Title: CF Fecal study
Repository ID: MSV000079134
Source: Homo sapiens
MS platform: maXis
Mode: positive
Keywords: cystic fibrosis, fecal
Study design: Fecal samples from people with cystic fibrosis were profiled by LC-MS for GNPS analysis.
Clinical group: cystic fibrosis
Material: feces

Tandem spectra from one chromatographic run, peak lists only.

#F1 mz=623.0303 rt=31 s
ProductMz	Int.
623.0322	69
558.0222	46
540.0058	100
477.9876	60
457.9771	50
415.9689	40
393.9731	96
373.9590	36
353.9523	47
331.9533	35
291.9421	52
290.9275	41
287.9467	34
269.9380	35

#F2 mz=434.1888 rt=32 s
ProductMz	Int.
434.1895	100
392.1740	4
335.2603	3
291.1830	2
266.0992	3
222.1620	3
201.0694	10
173.0714	4
169.0962	10
151.0885	2
146.0249	3
141.1024	3
127.0853	7
112.0379	3

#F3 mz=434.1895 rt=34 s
ProductMz	Int.
434.1889	100
416.1721	5
392.1794	4
350.1640	4
337.2662	4
323.1529	4
306.1404	5
267.1818	5
201.0697	10
169.0967	19
166.0837	4
159.0558	5
153.1015	5
127.0850	9

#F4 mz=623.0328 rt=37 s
ProductMz	Int.
623.0319	100
558.0120	31
540.0108	61
477.9939	38
475.9918	42
413.9741	32
393.9634	41
289.9373	36
221.1023	52
203.0879	34
185.0785	30
166.0854	57
143.0706	54
120.0804	36

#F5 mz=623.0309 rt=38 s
ProductMz	Int.
623.0330	80
540.0043	100
475.9924	38
415.9699	38
396.9487	31
393.9688	46
331.9561	44
290.9235	35
274.9273	35
203.0910	36
167.0880	37
166.0886	41
143.0732	59
120.0790	43

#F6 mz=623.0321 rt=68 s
ProductMz	Int.
623.0314	100
558.0140	37
540.0056	59
477.9883	52
475.9993	19
455.9843	32
415.9754	23
393.9733	35
336.9454	22
331.9565	21
311.9424	20
290.9283	21
290.0206	18
287.9524	28

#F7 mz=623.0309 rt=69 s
ProductMz	Int.
623.0284	100
541.0114	26
540.0011	85
478.9743	17
477.9887	34
475.9936	36
455.9856	38
395.9717	17
393.9695	65
391.9760	17
372.9454	17
310.9947	18
292.9288	21
291.9348	21

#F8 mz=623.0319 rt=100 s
ProductMz	Int.
623.0308	100
558.0224	30
540.0070	64
477.9915	54
477.0030	22
475.9948	22
455.9871	27
415.9715	21
413.9772	33
393.9681	54
391.9753	30
353.9565	23
331.9543	22
269.9357	22

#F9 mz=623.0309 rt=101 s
ProductMz	Int.
623.0344	64
558.0193	35
540.0078	100
477.9865	22
475.9902	28
415.9727	33
413.9789	29
393.9735	23
373.9644	21
333.9505	19
331.9581	22
329.9565	24
291.9362	20
287.9447	20

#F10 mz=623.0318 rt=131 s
ProductMz	Int.
623.0309	100
558.0159	21
540.0062	67
477.9876	34
475.9902	42
455.9846	23
415.9776	34
393.9671	31
373.9672	21
351.9577	28
349.9725	19
331.9523	27
329.9633	21
289.9417	22

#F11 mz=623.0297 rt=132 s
ProductMz	Int.
623.0289	100
558.0162	19
540.0046	44
477.9870	39
476.9942	13
475.9930	28
455.9856	28
415.9724	18
394.9769	12
393.9738	22
354.9516	14
331.9518	27
311.9467	13
287.9462	18

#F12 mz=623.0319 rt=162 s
ProductMz	Int.
623.0302	100
540.0077	71
478.9904	19
477.9835	51
475.9927	34
455.9821	40
415.9645	25
413.9763	24
395.9706	25
373.9794	23
331.9516	28
329.9564	20
291.9341	19
266.9312	19

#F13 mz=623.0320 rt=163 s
ProductMz	Int.
623.0318	100
558.0193	55
541.0048	28
540.0072	82
477.9867	95
475.9932	35
457.9844	29
415.9746	32
413.9820	44
393.9773	37
331.9541	26
291.9429	23
288.9270	26
272.9428	23

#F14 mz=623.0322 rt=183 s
ProductMz	Int.
623.0331	65
620.2922	17
558.0200	24
540.9996	28
540.0081	100
477.9922	69
475.9953	35
455.9822	31
413.9718	23
393.9719	43
331.9486	23
290.9203	22
289.9411	22
245.9370	22

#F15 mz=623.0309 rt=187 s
ProductMz	Int.
623.0349	100
541.0135	35
540.0057	90
494.0196	27
477.9910	45
457.9833	34
455.9905	35
413.9776	40
394.9644	31
333.9500	37
331.9519	25
291.9291	25
247.9319	27
182.9678	26

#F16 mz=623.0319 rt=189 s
ProductMz	Int.
623.0341	71
558.0139	43
540.0059	100
477.9892	62
415.9789	46
413.9782	51
393.9718	56
351.9588	32
311.9448	30
290.9259	30
269.9376	32
247.9383	26
187.1066	25
186.9609	28

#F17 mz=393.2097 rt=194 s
ProductMz	Int.
393.2104	100
279.1298	8
277.1519	7
249.1340	8
239.1537	6
213.1594	11
186.1684	6
185.1607	10
182.0801	6
166.0889	6
159.0753	7
149.0242	9
129.1012	9
116.0687	7

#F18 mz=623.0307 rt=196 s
ProductMz	Int.
623.0321	100
558.0167	12
540.1649	13
540.0056	55
477.9936	12
415.9616	20
413.9564	12
397.2049	59
352.9387	11
339.1615	15
300.1588	13
271.1708	20
204.1016	17
199.1789	17

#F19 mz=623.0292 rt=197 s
ProductMz	Int.
623.0314	100
621.3232	13
620.3113	14
540.0035	44
477.9873	23
455.9817	15
398.2127	12
397.2084	80
300.1533	48
244.1290	15
203.1010	15
195.1109	15
175.1213	21
126.0522	13

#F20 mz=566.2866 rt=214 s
ProductMz	Int.
566.2899	100
564.3586	15
547.3212	35
547.1419	17
500.1240	24
325.0700	44
295.0579	17
215.1442	27
213.1231	18
203.1004	23
136.0711	22

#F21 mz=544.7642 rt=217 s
ProductMz	Int.
503.3080	14
485.2946	7
459.2802	12
415.2527	7
397.2437	11
371.2257	7
353.2189	10
309.1914	16
265.1646	18
221.1376	32
219.1231	6
177.1121	87
175.0965	8
133.0861	100

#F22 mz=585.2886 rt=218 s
ProductMz	Int.
585.2888	100
583.2941	24
569.2979	6
525.2836	9
322.1498	6
267.1069	8
230.1107	9
217.1298	8
217.1037	6
177.1110	9
156.0946	6
143.1156	8
137.0602	6
133.0840	10

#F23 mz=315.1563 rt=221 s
ProductMz	Int.
315.1556	100
307.1710	13
296.1826	30
277.0957	18
221.1389	17
210.1171	30
207.0558	12
199.1269	11
188.1022	18
177.1102	49
166.0886	33
144.0766	29
133.0856	32
102.0694	13

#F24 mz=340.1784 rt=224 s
ProductMz	Int.
340.1780	100
338.1705	4
337.6727	9
329.6866	3
329.1864	11
281.1589	3
254.1431	3
221.1380	5
210.1190	6
188.1035	13
177.1115	10
166.0907	8
144.0763	8
133.0865	14

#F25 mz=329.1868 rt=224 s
ProductMz	Int.
329.1866	26
297.2798	11
283.1745	12
265.1629	14
221.1382	51
217.1020	17
210.1154	15
199.1243	18
188.1026	41
177.1114	100
166.0898	46
155.0989	25
144.0760	45
133.0854	69

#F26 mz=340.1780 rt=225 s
ProductMz	Int.
340.1779	100
337.6658	6
329.1883	6
232.1292	6
221.1392	5
210.1169	6
188.1040	7
177.1109	17
173.0788	5
166.0904	17
155.0956	5
144.0763	6
133.0853	16
124.0785	7

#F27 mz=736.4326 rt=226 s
ProductMz	Int.
736.4323	100
721.3904	6
720.4047	12
719.4036	40
393.2045	4
387.1593	5
375.1944	7
302.1246	5
199.1087	5
177.1127	4
173.0815	5
155.0700	6
133.0868	17
99.0444	5

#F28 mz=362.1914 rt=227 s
ProductMz	Int.
362.1914	100
360.6848	3
360.1875	4
359.6839	10
351.7003	8
351.1988	13
232.1260	5
210.1148	9
188.1024	14
177.1120	11
175.0954	5
166.0896	12
144.0771	8
133.0856	17

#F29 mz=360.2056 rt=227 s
ProductMz	Int.
352.2027	13
351.6995	43
351.2002	100
340.7117	24
329.1895	14
232.1286	34
221.1376	28
210.1149	71
188.1032	75
177.1117	73
175.0966	15
166.0894	88
144.0773	60
133.0856	96

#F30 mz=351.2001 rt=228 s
ProductMz	Int.
340.7088	21
340.2068	12
243.1501	10
232.1291	10
221.1369	47
210.1161	30
188.1040	22
177.1113	100
166.0890	60
155.0993	33
146.0918	9
144.0767	43
134.0900	10
133.0856	76

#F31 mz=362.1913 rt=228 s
ProductMz	Int.
362.1908	100
359.6843	12
351.7016	11
351.2010	18
221.1371	4
217.1075	6
210.1166	14
188.1032	12
178.1172	5
177.1106	13
175.0950	5
166.0898	20
144.0755	21
133.0860	11

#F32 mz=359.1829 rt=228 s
ProductMz	Int.
359.1817	69
351.1976	55
340.2098	70
245.1851	43
227.1757	53
221.1365	34
210.1161	28
199.1251	30
188.1036	36
177.1137	51
166.0888	32
155.0986	37
144.0744	32
133.0859	100

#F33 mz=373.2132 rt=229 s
ProductMz	Int.
243.1499	22
232.1274	24
221.1380	41
210.1164	19
199.1239	36
188.1031	62
178.1148	18
177.1123	100
166.0896	60
155.0982	21
146.0925	20
144.0773	58
133.0856	84
102.0663	23

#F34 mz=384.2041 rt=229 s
ProductMz	Int.
384.2043	100
373.7113	11
373.2135	23
347.2169	5
263.1306	6
254.1398	6
232.1302	6
219.1220	5
210.1149	13
188.1034	22
177.1116	16
166.0893	21
144.0768	9
133.0859	15

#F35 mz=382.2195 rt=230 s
ProductMz	Int.
374.2155	18
373.7158	41
373.2135	100
363.2217	14
362.7238	24
277.0957	14
254.1420	17
232.1300	33
210.1173	36
188.1032	60
177.1124	45
166.0891	61
144.0762	54
133.0864	92

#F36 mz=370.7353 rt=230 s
ProductMz	Int.
362.7242	15
362.2215	37
265.1645	15
243.1511	11
221.1390	48
199.1251	41
188.1037	24
177.1126	100
166.0894	26
155.0988	36
146.0937	11
144.0775	19
133.0865	92
124.0806	12

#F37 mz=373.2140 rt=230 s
ProductMz	Int.
362.2210	22
309.1909	20
265.1654	16
243.1534	17
232.1271	15
221.1378	36
210.1149	15
199.1254	31
188.1021	28
177.1122	74
166.0895	54
155.0985	41
144.0764	38
133.0852	100

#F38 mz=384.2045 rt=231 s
ProductMz	Int.
384.2049	100
382.1951	6
381.6970	10
373.7151	15
373.2133	14
276.1541	5
254.1440	7
232.1303	8
210.1151	13
188.1035	18
177.1116	14
166.0889	26
144.0781	18
133.0847	23

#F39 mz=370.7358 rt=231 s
ProductMz	Int.
362.2211	31
265.1645	19
243.1501	26
221.1391	55
199.1241	41
188.1034	14
178.1136	11
177.1123	100
166.0898	20
155.0985	41
144.0774	27
134.0907	9
133.0862	82
124.0801	13

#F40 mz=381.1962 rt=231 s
ProductMz	Int.
381.1965	48
373.2130	77
362.2217	89
265.1649	26
243.1525	24
232.1295	48
221.1377	64
210.1162	29
199.1244	26
188.1032	43
177.1123	81
166.0897	45
155.0990	27
133.0861	100

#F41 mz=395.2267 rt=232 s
ProductMz	Int.
384.7372	19
384.2425	18
243.1521	19
232.1289	28
221.1381	62
210.1159	32
199.1248	33
188.1033	54
178.1136	18
177.1120	100
166.0909	71
155.0988	46
144.0763	46
133.0862	98

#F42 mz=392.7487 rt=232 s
ProductMz	Int.
384.7392	16
384.2345	35
265.1631	18
243.1515	17
221.1391	61
210.1163	19
199.1251	67
188.1040	25
177.1120	69
166.0897	35
155.1003	28
144.0776	18
133.0862	100
102.0682	15

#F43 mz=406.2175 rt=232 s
ProductMz	Int.
406.2177	100
395.7270	21
395.2257	20
301.1536	10
276.1552	6
254.1425	10
232.1280	11
210.1161	16
188.1037	15
180.1018	10
177.1112	13
166.0889	21
144.0775	14
133.0855	13

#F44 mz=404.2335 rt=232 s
ProductMz	Int.
396.2274	24
395.7275	59
395.2248	100
384.7376	21
301.1527	39
254.1409	31
232.1291	31
221.1389	33
210.1168	46
188.1028	64
177.1120	67
166.0898	83
144.0771	58
133.0857	69

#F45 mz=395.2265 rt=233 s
ProductMz	Int.
395.2270	16
384.7383	15
309.1891	16
265.1632	21
221.1379	32
210.1157	32
199.1243	33
188.1017	36
178.1171	18
177.1122	92
166.0892	59
155.0985	24
144.0749	33
133.0858	100

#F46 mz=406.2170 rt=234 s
ProductMz	Int.
406.2163	100
396.2264	15
395.2240	23
301.1550	13
254.1411	13
232.1292	12
221.1374	16
188.1024	12
180.1026	19
177.1108	31
166.0894	18
155.1012	16
144.0773	13
133.0864	25

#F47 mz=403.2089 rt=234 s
ProductMz	Int.
403.2048	46
401.1019	26
395.2272	28
384.2351	30
265.1622	25
243.1520	27
221.1388	55
210.1156	31
199.1238	53
188.1024	37
177.1121	82
155.0987	35
144.0775	46
133.0852	100

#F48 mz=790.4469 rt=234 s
ProductMz	Int.
790.4457	100
786.5031	13
410.2092	18
368.1477	12
306.1111	17
136.0740	20
120.0794	20

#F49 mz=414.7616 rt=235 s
ProductMz	Int.
406.2473	29
265.1640	22
243.1517	24
232.1280	17
221.1382	56
207.0657	19
199.1254	42
188.1035	25
177.1119	100
166.0890	27
165.0546	24
155.0989	37
144.0777	26
133.0860	89

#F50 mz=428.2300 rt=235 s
ProductMz	Int.
428.2308	100
426.2255	8
418.2415	5
417.7425	18
417.2386	21
254.1418	10
232.1286	14
221.1379	7
210.1154	7
188.1014	25
177.1120	14
166.0904	18
144.0762	14
133.0858	16

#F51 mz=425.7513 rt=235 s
ProductMz	Int.
417.7406	36
417.2389	69
414.7603	28
406.7476	21
406.2476	33
254.1422	43
232.1313	42
221.1382	40
210.1150	26
188.1023	30
180.1033	30
177.1119	52
166.0887	50
133.0853	100

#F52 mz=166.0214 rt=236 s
ProductMz	Int.
166.0197	100
149.0169	1
148.0159	1
138.0240	6
138.0003	2
137.0172	22
134.0470	18
133.0394	4
111.0133	1
108.0431	3
106.0533	2
106.0299	2
105.0434	3
94.0516	1

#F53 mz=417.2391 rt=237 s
ProductMz	Int.
370.0803	43
358.1348	36
357.1326	100
271.0959	22
251.0912	30
221.1381	16
210.1153	16
208.0666	19
207.0654	49
188.1002	26
177.1116	34
165.0550	73
133.0865	31
121.0268	14

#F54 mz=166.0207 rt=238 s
ProductMz	Int.
166.0197	100
139.0170	4
138.0233	7
137.0159	25
134.0477	12
133.0410	4
105.0451	4

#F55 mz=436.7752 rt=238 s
ProductMz	Int.
435.2521	21
428.2591	17
265.1649	26
243.1494	24
232.1286	29
221.1376	44
210.1170	14
199.1246	25
188.1019	16
177.1132	100
168.1047	14
166.0890	21
155.0973	22
133.0862	48

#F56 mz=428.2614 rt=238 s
ProductMz	Int.
428.2562	15
309.1909	12
265.1646	10
243.1525	20
221.1378	39
199.1248	49
190.1182	19
177.1116	100
168.1052	10
164.1027	12
155.0990	51
146.0942	28
133.0862	77
102.0665	27

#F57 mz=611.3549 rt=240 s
ProductMz	Int.
609.3333	27
600.8316	40
600.3380	25
331.1735	25
305.1566	23
283.1770	27
239.1489	23
199.0973	22
195.1223	21
177.1122	92
134.0896	18
133.0859	100
113.0587	22
111.0424	29

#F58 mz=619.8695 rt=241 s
ProductMz	Int.
619.8701	51
612.8495	23
611.8603	36
611.3584	40
540.0065	32
481.2608	29
437.2342	31
261.1328	34
243.1208	29
239.1505	24
199.0941	29
177.1129	59
134.0882	28
133.0845	100

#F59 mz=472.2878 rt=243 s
ProductMz	Int.
393.2056	5
376.2275	4
305.1577	6
230.1548	7
229.1542	100
221.1367	10
219.1501	6
199.1260	6
178.1165	4
177.1110	19
166.0848	5
155.1004	4
133.0861	19
120.0807	8

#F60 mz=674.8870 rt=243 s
ProductMz	Int.
674.8859	80
672.9067	24
672.4064	26
667.3754	34
666.8747	29
666.3716	63
664.3965	20
663.8947	32
437.2366	14
349.1844	15
305.1577	22
177.1117	28
134.0881	14
133.0856	100
